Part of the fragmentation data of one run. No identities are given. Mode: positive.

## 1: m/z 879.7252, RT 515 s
strong (>30%): 451.3476 452.3574 469.3636
medium (5-30%): 451.2389 453.3616 470.3445 470.3604 877.4706 879.7183
weak (<5%): 429.3444 438.3553 532.3798 534.3962 877.3691

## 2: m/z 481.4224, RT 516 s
strong (>30%): 81.0708 121.0998 170.0613 279.2162 300.0691 317.2466 320.3378 437.3664 438.3161 438.3571 461.3298 463.1907 479.3729 479.4096

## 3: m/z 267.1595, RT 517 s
strong (>30%): 172.0757 224.1501 249.1510 265.1358
medium (5-30%): 111.0833 224.0124 249.1259

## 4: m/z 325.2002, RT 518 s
strong (>30%): 325.2025
medium (5-30%): 177.1540 186.1074 223.1202 227.0541 234.8997 256.2682 323.1487 323.3187

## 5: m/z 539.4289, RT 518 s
strong (>30%): 539.4244
medium (5-30%): 91.0593 141.1254 153.0949 171.1088 295.3111 311.3023 325.2038 335.1878 423.2413 471.3492 525.4247 537.3821 537.4265

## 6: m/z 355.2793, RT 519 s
strong (>30%): 355.2808
medium (5-30%): 117.0781 183.1432 210.2358 268.2767 353.2759
weak (<5%): 97.0957 186.8858 284.6955 285.1840 332.3110 353.0751 353.3288 353.3860

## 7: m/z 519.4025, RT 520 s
strong (>30%): 319.2251 320.2183 440.3932 503.4070 517.3794
medium (5-30%): 233.1138 240.2624 261.1807 291.2211 331.9043 337.2610 481.2910 501.2887 501.3858

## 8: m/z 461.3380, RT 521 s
strong (>30%): 303.2309 304.2292 459.3291
medium (5-30%): 109.0998 139.0738 220.2214 269.1540 285.0198 303.1484 319.2074 337.0848 401.2964 401.3428 458.3517

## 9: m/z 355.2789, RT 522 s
strong (>30%): 355.2761
medium (5-30%): 161.1388 167.1355 180.0960 188.1493 240.0752 255.2031 261.2560 279.2572 284.2964 287.2771 353.1754 353.2710
weak (<5%): 276.3009

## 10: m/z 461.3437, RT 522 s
strong (>30%): 269.2932 303.2220 332.0377 402.3347 459.3231
medium (5-30%): 160.1222 191.0563 207.1384 273.1782 303.2575 419.3275 428.3375 444.4114 445.4171

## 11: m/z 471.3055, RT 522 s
strong (>30%): 96.0885 99.0790 99.1231 175.1378 199.1419 215.0932 379.2912 427.3572 428.3376 431.3887 454.4427 455.3567 468.3566 469.3840

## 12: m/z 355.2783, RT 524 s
strong (>30%): 355.2807
medium (5-30%): 139.1436 163.0561 183.1374 199.1575 222.0450 225.0201 284.2804 353.2728 353.3377
weak (<5%): 255.2047

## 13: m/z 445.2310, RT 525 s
strong (>30%): 443.3147
medium (5-30%): 137.0601 203.1887 233.0728 235.0678 238.1354 249.1777 261.2479 299.3119 304.1516 390.1004 411.3703 424.3776 442.3735

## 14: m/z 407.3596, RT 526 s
strong (>30%): 111.1192 160.1219 217.2024 407.3609
medium (5-30%): 97.1061 98.0638 105.0734 155.0857 163.1449 185.1379 187.0858 192.1883 217.1569 337.0924

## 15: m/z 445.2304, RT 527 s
strong (>30%): 133.0834 259.0327 443.3189
medium (5-30%): 125.1344 167.0302 168.0874 175.1527 185.1557 210.1242 261.2242 337.1022 412.4116 427.3856 443.3910

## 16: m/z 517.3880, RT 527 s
strong (>30%): 233.1151
medium (5-30%): 97.1029 189.0916 197.1530 234.1183 235.0980 235.1264 235.1563 261.1451 311.2402 424.3709 463.2580 515.3103 515.3770

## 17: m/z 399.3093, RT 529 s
strong (>30%): 399.3089
medium (5-30%): 159.1129 163.0739 171.1301 227.1321 227.1952 280.1641 352.1892 352.3051 358.2522 381.0339 382.3222 397.2599

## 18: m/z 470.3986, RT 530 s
strong (>30%): 429.3712 430.3687
medium (5-30%): 109.1003 175.1210 257.1957 411.3310 411.3677 412.3650 429.2724 430.2899 431.3730 447.3869
weak (<5%): 203.1394 217.1414

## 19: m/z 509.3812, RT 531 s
strong (>30%): 509.3802
medium (5-30%): 89.0624 109.0971 177.1291 209.1490 279.2253 493.4348 507.3884
weak (<5%): 111.1147 183.2128 251.2112 275.2001 299.0637 507.2347

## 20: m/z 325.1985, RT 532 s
strong (>30%): 325.2002
medium (5-30%): 243.2124 268.1454 271.1703 277.1510 284.2755 302.9049 323.1731

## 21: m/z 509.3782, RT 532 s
strong (>30%): 509.3766
medium (5-30%): 165.1597 207.1284 280.2149 309.1706 323.3214 378.2259 490.3975 495.0669 507.2510 507.3811
weak (<5%): 301.2217 337.2308 469.3377

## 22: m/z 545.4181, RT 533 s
strong (>30%): 545.4185
medium (5-30%): 233.0838 256.2263 261.1475 337.1011
weak (<5%): 133.1046 161.1184 175.1010 257.1907 271.2698 333.2835 365.1115 427.3424 543.4088

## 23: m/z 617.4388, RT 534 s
strong (>30%): 617.4298
medium (5-30%): 133.0812 214.0464 261.1317 265.2231 309.1663 319.1405 333.1711 373.3828 411.3662 443.4142 614.4901 614.5289 615.4763

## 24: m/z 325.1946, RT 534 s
strong (>30%): 220.1503 256.2688 263.8891 269.1366 269.1702 281.2555 309.2048 323.1248

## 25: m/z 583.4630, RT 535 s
strong (>30%): 157.0987 170.1091 175.0947 255.0484 280.2372 341.2236 379.3385 423.3048 423.3460 424.2895 525.3937 566.2391 581.4707 581.4810

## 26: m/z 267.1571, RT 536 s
strong (>30%): 267.1563
medium (5-30%): 234.2195

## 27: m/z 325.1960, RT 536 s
strong (>30%): 325.1932
medium (5-30%): 111.1096 213.1555 233.8982 267.2611 269.1306 307.2445
weak (<5%): 286.9713

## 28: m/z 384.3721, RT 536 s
strong (>30%): 97.0654 111.1104 126.0975 186.1342 191.1317 243.1954 274.2285 275.2578 291.2006 317.2498 324.3766 335.3378 338.2530
medium (5-30%): 121.0364

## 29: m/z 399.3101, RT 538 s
strong (>30%): 399.3062
medium (5-30%): 97.1084 173.1356 190.9983 198.1323 231.2016 239.1774 275.2853 285.2462 337.1055 382.4283 397.3244 397.3625 397.3955

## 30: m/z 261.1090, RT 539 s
strong (>30%): 90.9777 199.1661 257.8897

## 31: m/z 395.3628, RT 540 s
strong (>30%): 395.3600
medium (5-30%): 97.0872 119.1030 131.0889 133.0912 143.0585 159.1059 175.1273 195.1257 214.1466 241.1445 311.2726 337.1010 338.1104

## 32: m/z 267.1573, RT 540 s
strong (>30%): 267.1570
medium (5-30%): 208.0984

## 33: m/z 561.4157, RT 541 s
strong (>30%): 561.4191
medium (5-30%): 117.0893 145.1025 175.1382 194.1119 203.1136 211.1777 215.1299 217.0764 255.1428 277.1803 319.1747 337.1246 409.3519

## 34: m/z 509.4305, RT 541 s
strong (>30%): 91.0429 95.0650 165.1276 181.1693 211.1341 225.1544 245.2197 253.1806 280.2510 299.2546 337.2236 467.2589 507.2728 507.3964

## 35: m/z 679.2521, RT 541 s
strong (>30%): 337.1046 365.1361
medium (5-30%): 338.1107 366.1365 367.1505 677.4804
weak (<5%): 151.0771 155.1070 184.2074 200.1745 244.1177 337.0133 663.2820 663.4293

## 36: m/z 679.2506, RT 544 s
strong (>30%): 337.1031 365.1328 366.1378
medium (5-30%): 338.1076 367.1364
weak (<5%): 99.0804 243.0970 273.1890 293.1631 338.0664 364.9982 676.4955 677.4803 677.5287

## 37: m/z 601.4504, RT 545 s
strong (>30%): 317.1702 601.4432
medium (5-30%): 185.0779 261.1026 265.0860 318.1597 365.0842 365.1122 365.1359 411.3631 581.4636 598.4480 599.3884 599.4616

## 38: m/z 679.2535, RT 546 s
strong (>30%): 337.1042 365.1358
medium (5-30%): 338.1116 366.1370
weak (<5%): 209.1179 233.0769 291.1357 297.1718 367.1267 675.4672 676.4560 677.4376 677.4821 677.5352

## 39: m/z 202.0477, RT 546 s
strong (>30%): 202.0466
medium (5-30%): 87.0363 91.0751 174.0474 179.9508 182.9635

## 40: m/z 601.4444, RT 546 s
strong (>30%): 317.1653 599.4538
medium (5-30%): 105.0701 227.1966 261.1156 317.1194 318.1747 319.2250 321.2362 359.2958 365.1372 411.3558 424.3699 598.4587

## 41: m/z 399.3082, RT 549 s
strong (>30%): 95.0841 111.1122 133.0883 161.1304 169.1597 173.1038 233.0645 244.2158 299.1544 369.3260 383.3705 397.2694 397.2980 397.3606

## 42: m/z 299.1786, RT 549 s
strong (>30%): 299.1809
medium (5-30%): 141.1359 233.2018 253.1682 297.1776

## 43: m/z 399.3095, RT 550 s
strong (>30%): 399.3103
medium (5-30%): 177.1183 180.1894 263.2738 273.1325 284.7866 327.2930 329.1782 337.1052 340.3238 340.3625 341.1962 383.3395 397.3272

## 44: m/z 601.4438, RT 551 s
strong (>30%): 317.1700 319.1904 411.3585 601.4488
medium (5-30%): 318.1756 320.1678 365.1386 411.2885 412.3710 413.3609 414.3890 598.4680 599.4458 599.4924

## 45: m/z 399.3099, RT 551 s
strong (>30%): 137.1383 147.1186 151.1369 237.1158 289.2134 297.0895 337.1073 381.3241 381.3674 383.2124 383.3109 397.3021 397.3513
medium (5-30%): 119.0754

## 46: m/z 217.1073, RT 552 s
strong (>30%): 217.1054
medium (5-30%): 151.9225 199.1705

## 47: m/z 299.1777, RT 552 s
strong (>30%): 124.9392 161.0916 181.0871 239.1973 281.1884

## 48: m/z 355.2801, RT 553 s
strong (>30%): 355.2770
medium (5-30%): 125.1361 191.0869 228.1717 256.2624 269.2442 281.1788 331.1630 335.2608 353.1750 353.2680

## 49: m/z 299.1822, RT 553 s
strong (>30%): 299.1838
medium (5-30%): 95.0870 109.0140 241.1120 250.9114 258.0804 262.2048 280.2383 282.1824 297.2579 297.3025

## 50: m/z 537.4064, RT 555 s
strong (>30%): 537.4017
medium (5-30%): 279.2232 283.2740
weak (<5%): 81.0693 111.1194 235.2030 239.2303 261.2124 279.1617 337.1204 477.3252 491.7823 499.2834 520.5090

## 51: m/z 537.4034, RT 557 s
strong (>30%): 111.0809 181.1271 221.0071 226.0634 255.1843 264.2821 279.2240 281.2844 295.2662 340.2866 347.2597 481.2540 489.8334 535.3984

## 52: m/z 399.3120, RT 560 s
strong (>30%): 163.0725 227.0907 275.2408 285.0269 296.1700 339.1105 379.3279 380.3814 397.2996
medium (5-30%): 278.2434 393.9794 397.1951 397.3604

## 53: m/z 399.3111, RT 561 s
strong (>30%): 397.3304 397.3579 399.3096
medium (5-30%): 148.0827 163.1141 189.1528 190.8863 221.2232 233.1129 236.1255 379.3929 397.2287 397.2826

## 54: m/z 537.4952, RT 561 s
strong (>30%): 537.4920
medium (5-30%): 91.0556 92.0622 95.0852 112.0765 183.1445 231.1453 239.2389 251.0914 255.2062 282.2725 422.2216 495.3506 519.4564

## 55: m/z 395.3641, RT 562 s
strong (>30%): 105.0604 159.1163 175.1143 176.1227 337.1046 395.3607
medium (5-30%): 83.0869 99.0449 135.1205 199.1582 201.1480 267.8292 280.2401 379.2891

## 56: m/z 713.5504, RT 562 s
strong (>30%): 713.5547
medium (5-30%): 99.0817 117.0903 175.1326 233.1801 255.1616 313.2024 323.2457 389.2520 447.2946 505.3412 563.3578 679.4537 711.5344

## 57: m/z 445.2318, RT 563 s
strong (>30%): 443.3461
medium (5-30%): 111.0882 189.1747 191.1216 194.1149 231.2140 313.2740 315.0918 326.0047 389.1118 389.1479 427.3830 443.2228 443.3988

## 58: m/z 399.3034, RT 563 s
strong (>30%): 397.3472 399.3040
medium (5-30%): 109.0993 150.9496 162.1411 172.1211 175.1142 199.1479 274.7903 287.0641 340.1253 367.1593 381.2902 397.2877

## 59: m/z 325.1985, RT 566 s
strong (>30%): 325.1975
medium (5-30%): 240.2127 261.8893 270.1483 282.1502 282.2713 283.2944 323.1527 323.2477

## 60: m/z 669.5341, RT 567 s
strong (>30%): 669.5272
medium (5-30%): 325.2001 666.5013 667.5407
weak (<5%): 177.1383 221.1558 227.1288 234.1544 309.2788 366.1293 366.1574 387.2429 401.2199 492.3507

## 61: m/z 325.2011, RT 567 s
strong (>30%): 325.2018
medium (5-30%): 156.9822 241.1032 279.9068 282.8473
weak (<5%): 323.2172

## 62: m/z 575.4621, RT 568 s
strong (>30%): 575.4578
medium (5-30%): 319.2189 320.2246 337.0659 337.1053 365.1458
weak (<5%): 173.1045 179.1456 263.2318 295.2255 299.2607 374.4537 559.4346 573.4398

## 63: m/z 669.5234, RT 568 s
strong (>30%): 669.5291
medium (5-30%): 337.1099 365.1135
weak (<5%): 176.1345 209.0686 233.1509 265.2421 281.2066 281.2426 410.3511 469.3564 470.3128 667.4236 667.4794

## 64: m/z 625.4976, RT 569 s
strong (>30%): 625.4988
medium (5-30%): 233.0892 423.3430 623.3817 623.4711
weak (<5%): 121.1047 167.1076 175.1506 235.0930 295.1941 365.1180 373.9544 622.0193 623.4182

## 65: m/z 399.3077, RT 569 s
strong (>30%): 399.3036
medium (5-30%): 271.0778 361.2685 382.0871 397.2943 397.3456

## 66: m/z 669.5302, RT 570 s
strong (>30%): 669.5270
medium (5-30%): 233.1511 667.5789
weak (<5%): 99.1229 229.2017 253.0995 325.1628 334.3864 411.3668 419.1932 506.2977 581.4984 651.4653 667.5099

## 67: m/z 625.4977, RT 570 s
strong (>30%): 625.5021
medium (5-30%): 623.4890
weak (<5%): 186.1185 207.1197 269.9399 271.2620 295.1932 308.9382 323.2831 344.2119 354.9521 411.3727 442.4356 539.9478

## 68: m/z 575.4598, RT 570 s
strong (>30%): 575.4638
medium (5-30%): 179.1432 190.1272 223.1427 261.1104 289.1745 290.1777 319.1794 319.2274 321.2347 337.1126 338.1106 403.3687 423.3796

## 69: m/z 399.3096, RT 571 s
strong (>30%): 399.3101
medium (5-30%): 179.1412 200.0353 315.2921 337.1160 337.8834 338.0779 339.0975 386.0970

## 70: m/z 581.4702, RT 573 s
strong (>30%): 581.4707
medium (5-30%): 299.2520 579.4726
weak (<5%): 84.0877 121.1030 185.1269 229.0993 229.1940 275.2100 281.2397 301.1825 426.2560 467.3333 565.4973

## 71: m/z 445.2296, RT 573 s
strong (>30%): 443.3281
medium (5-30%): 179.0614 261.1171 277.1309 315.2990 316.0824 340.9813 343.1836 345.1542 359.0224 386.2864 389.1599 390.1675 425.4061

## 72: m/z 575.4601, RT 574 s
strong (>30%): 227.1993 575.4573
medium (5-30%): 227.1519 228.2074 243.1171 261.1111 319.1675 319.2287 337.0725 365.1356 366.1268 509.2546 573.1211 573.4472

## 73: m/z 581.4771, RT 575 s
strong (>30%): 581.4725
weak (<5%): 179.1254 189.1665 265.1121 267.1875 281.2193 299.2550 300.2488 323.2466 395.3763 410.3822 450.1490 562.3422 579.4566

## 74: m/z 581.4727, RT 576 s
strong (>30%): 581.4766
medium (5-30%): 396.3596 411.3623
weak (<5%): 161.1322 165.1374 243.2074 303.1199 395.3468 411.3244 562.7975 578.5130 579.3986 579.4670 579.4940

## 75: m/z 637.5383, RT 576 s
strong (>30%): 635.5084 637.5394
medium (5-30%): 125.1340 167.0921 186.1847 291.2074 297.2483 303.2233 309.2719 325.1992 337.1087 371.2152 481.3847 634.5312

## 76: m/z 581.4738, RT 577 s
strong (>30%): 581.4704
weak (<5%): 105.0723 137.1252 191.1217 221.8643 228.1958 262.2557 281.2477 321.2012 519.2147 577.2666 578.4874 579.4584 579.4921

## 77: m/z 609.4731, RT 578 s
strong (>30%): 609.4791
medium (5-30%): 125.0774 170.1108 256.1644 313.2611 327.2022 337.1086 349.2017 586.2969 606.4542 607.4706
weak (<5%): 269.1521 381.2997 409.3355

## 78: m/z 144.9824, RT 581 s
strong (>30%): 121.9641 144.9810
medium (5-30%): 103.9542 121.9370 122.9685 123.9494

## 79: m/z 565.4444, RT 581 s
strong (>30%): 565.4366
medium (5-30%): 169.0819 199.0859 282.2785 283.2654 284.2444 293.1585 301.2790 309.2932 310.2443 310.2925 310.3150 327.3348 524.3976

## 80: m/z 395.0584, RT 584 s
strong (>30%): 337.0947
medium (5-30%): 145.1016 159.1148 173.1345 213.1492 218.0802 255.2051 256.2060 258.9990 261.2534 321.1618 339.1024 347.2342 377.3280

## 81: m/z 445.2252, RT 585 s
strong (>30%): 161.0702 259.0286 287.0931 443.3160 445.2230
medium (5-30%): 167.0078 177.0311 179.0680 315.0748 317.3330 333.0807 399.0576 411.2853 425.0953

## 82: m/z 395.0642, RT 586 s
strong (>30%): 337.1033
medium (5-30%): 133.1032 193.0134 195.0401 225.1020 287.2682 326.8186 337.0706 338.0795 339.1782 340.3612 343.2432 377.3329 393.1944

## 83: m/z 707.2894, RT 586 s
strong (>30%): 365.1385
medium (5-30%): 191.9689 239.1511 283.2642 337.0822 337.1050 364.9618 366.1383 367.1319
weak (<5%): 190.9005 265.1222 359.1788 427.3538 647.4288

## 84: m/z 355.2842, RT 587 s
strong (>30%): 355.2883
medium (5-30%): 222.0566 223.0476 290.8079 331.0594 353.1250 353.1525 353.2748

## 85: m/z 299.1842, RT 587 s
strong (>30%): 299.1809
medium (5-30%): 173.0874 183.9953 242.1084 271.1918 279.2280

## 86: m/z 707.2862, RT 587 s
strong (>30%): 365.1365
medium (5-30%): 167.1129 242.2268 315.9350 337.1065 365.0414 366.1089 366.1477 367.1574
weak (<5%): 277.0039 311.2644 319.2234 397.2982 606.4017

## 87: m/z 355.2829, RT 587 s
strong (>30%): 355.2782
medium (5-30%): 287.1537 287.2729

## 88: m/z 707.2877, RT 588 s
strong (>30%): 365.1359 366.1393
medium (5-30%): 94.0307 233.0753 256.1174 310.2602 337.0600 365.0328 395.0400 569.4052
weak (<5%): 113.0903 128.0431 298.1587 367.1451

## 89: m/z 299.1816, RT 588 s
strong (>30%): 299.1775
medium (5-30%): 243.2118

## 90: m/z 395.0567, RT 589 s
strong (>30%): 337.1034
medium (5-30%): 95.0855 133.1020 145.1042 198.1205 338.1062 351.1892 372.2311 377.3108 377.7184 378.3030 380.7911 389.8837
weak (<5%): 338.3666

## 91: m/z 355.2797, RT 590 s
strong (>30%): 355.2791
medium (5-30%): 216.9258
weak (<5%): 224.0730

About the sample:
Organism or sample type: Homo sapiens
Mass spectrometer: maXis
Sample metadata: material: skin swab; treatment: decomposition of donor body outdoors; method: reverse phase C18, positive ESI, maXis II; extract: 80% methanol; clinical group: deceased
Title: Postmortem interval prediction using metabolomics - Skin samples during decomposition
